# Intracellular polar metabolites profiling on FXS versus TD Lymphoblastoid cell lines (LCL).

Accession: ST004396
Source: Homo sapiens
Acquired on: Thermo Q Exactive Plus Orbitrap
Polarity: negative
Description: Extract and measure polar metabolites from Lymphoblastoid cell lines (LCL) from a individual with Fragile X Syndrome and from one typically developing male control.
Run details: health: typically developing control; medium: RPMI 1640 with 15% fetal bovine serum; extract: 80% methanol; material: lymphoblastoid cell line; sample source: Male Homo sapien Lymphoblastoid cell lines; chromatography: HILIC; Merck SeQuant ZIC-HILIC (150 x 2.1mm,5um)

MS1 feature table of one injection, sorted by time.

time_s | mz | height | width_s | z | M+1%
442 | 238.961 | 4.6e4 | 6 | - | -
444 | 175.062 | 4.2e5 | 6 | - | -
444 | 186.078 | 4.1e5 | 6 | - | -
444 | 147.067 | 4.1e5 | 6 | - | -
444 | 107.043 | 3.9e5 | 6 | - | -
444 | 105.045 | 3.6e5 | 6 | - | -
444 | 189.077 | 3.5e5 | 6 | - | -
444 | 162.066 | 2.9e5 | 6 | - | -
444 | 172.062 | 2.9e5 | 4 | - | -
444 | 198.078 | 2.8e5 | 6 | - | -
444 | 216.089 | 2.7e5 | 4 | - | -
444 | 187.062 | 2.7e5 | 6 | - | -
444 | 160.051 | 2.4e5 | 4 | - | -
444 | 144.056 | 2.2e5 | 6 | - | -
444 | 177.077 | 2.1e5 | 4 | - | -
444 | 214.073 | 2.1e5 | 4 | - | -
444 | 201.077 | 2.1e5 | 15 | - | -
444 | 164.046 | 2.0e5 | 6 | - | -
444 | 173.046 | 1.9e5 | 4 | - | -
444 | 133.040 | 1.9e5 | 4 | - | -
444 | 228.089 | 1.9e5 | 3 | - | -
444 | 146.071 | 1.8e5 | 4 | - | -
444 | 188.057 | 1.8e5 | 4 | - | -
444 | 150.030 | 1.6e5 | 4 | - | -
444 | 225.089 | 1.6e5 | 3 | - | -
444 | 200.093 | 1.6e5 | 4 | - | -
444 | 119.024 | 1.5e5 | 4 | - | -
444 | 166.061 | 1.4e5 | 4 | - | -
444 | 237.089 | 1.2e5 | 3 | - | -
444 | 96.055 | 1.2e5 | 4 | - | -
444 | 110.975 | 1.2e5 | 10 | - | -
444 | 191.019 | 1.0e5 | 14 | - | -
444 | 243.045 | 9.2e4 | 10 | - | -
444 | 221.049 | 8.7e4 | 11 | - | -
444 | 203.057 | 8.3e4 | 4 | - | -
444 | 178.072 | 7.6e4 | 6 | - | -
444 | 257.116 | 7.5e4 | 4 | - | -
444 | 223.074 | 7.3e4 | 4 | - | -
444 | 227.105 | 7.1e4 | 4 | - | -
444 | 240.089 | 6.8e4 | 4 | - | -
444 | 124.039 | 6.8e4 | 201 | - | -
444 | 159.844 | 6.5e4 | 14 | - | -
444 | 168.041 | 6.4e4 | 6 | - | -
444 | 246.100 | 6.2e4 | 4 | - | -
444 | 174.838 | 6.0e4 | 6 | - | -
444 | 154.927 | 6.0e4 | 10 | - | -
444 | 167.071 | 5.7e4 | 103 | - | -
444 | 261.056 | 5.6e4 | 10 | - | -
444 | 215.056 | 5.5e4 | 16 | - | -
444 | 289.070 | 5.2e4 | 9 | - | -
444 | 226.109 | 5.0e4 | 4 | - | -
444 | 252.100 | 4.9e4 | 4 | - | -
444 | 266.082 | 4.7e4 | 4 | - | -
444 | 225.054 | 4.5e4 | 4 | - | -
444 | 182.856 | 4.2e4 | 7 | - | -
444 | 72.992 | 4.1e4 | 10 | - | -
444 | 234.100 | 4.0e4 | 4 | - | -
444 | 572.081 | 4.0e4 | 12 | 1 | 22
445 | 193.013 | 2.7e5 | 10 | - | -
445 | 96.921 | 2.6e5 | 7 | - | -
445 | 371.137 | 2.5e5 | 7 | 1 | 22
445 | 363.023 | 2.4e5 | 10 | 1 | 20
445 | 138.874 | 2.2e5 | 10 | - | -
445 | 136.876 | 2.1e5 | 12 | - | -
445 | 114.030 | 2.0e5 | 10 | - | -
445 | 97.003 | 1.5e5 | 10 | - | -
445 | 206.071 | 1.3e5 | 12 | - | -
445 | 110.925 | 1.1e5 | 22 | - | -
445 | 98.973 | 1.0e5 | 7 | - | -
445 | 195.010 | 8.8e4 | 10 | - | -
445 | 286.047 | 8.7e4 | 9 | - | -
445 | 140.871 | 8.3e4 | 10 | - | -
445 | 267.035 | 8.3e4 | 10 | - | -
445 | 362.027 | 7.2e4 | 10 | - | -
445 | 370.140 | 6.8e4 | 8 | - | -
445 | 475.111 | 6.4e4 | 9 | 1 | 19
445 | 366.886 | 6.2e4 | 17 | - | -
445 | 289.909 | 5.5e4 | 10 | - | -
445 | 170.829 | 5.2e4 | 7 | - | -
445 | 441.001 | 5.2e4 | 10 | 1 | 20
445 | 474.115 | 4.1e4 | 7 | - | -
445 | 418.113 | 1.2e5 | 10 | 1 | 13
445 | 406.903 | 4.2e4 | 19 | - | -
447 | 80.964 | 4.1e5 | 28 | - | -
447 | 270.798 | 9.3e4 | 17 | - | -
447 | 112.922 | 9.1e4 | 20 | - | -
447 | 177.859 | 7.8e4 | 22 | - | -
447 | 266.804 | 7.2e4 | 19 | - | -
447 | 208.845 | 6.5e4 | 13 | - | -
447 | 138.859 | 6.1e4 | 19 | - | -
447 | 183.102 | 4.8e4 | 10 | - | -
447 | 346.879 | 4.3e4 | 17 | - | -
447 | 348.889 | 5.1e4 | 16 | - | -
448 | 134.882 | 4.1e5 | 17 | - | -
448 | 190.892 | 2.1e5 | 14 | - | -
448 | 172.957 | 1.8e5 | 17 | - | -
448 | 152.883 | 1.8e5 | 20 | - | -
448 | 364.890 | 1.5e5 | 17 | 1 | 23
448 | 268.801 | 1.4e5 | 16 | - | -
448 | 150.886 | 1.4e5 | 12 | - | -
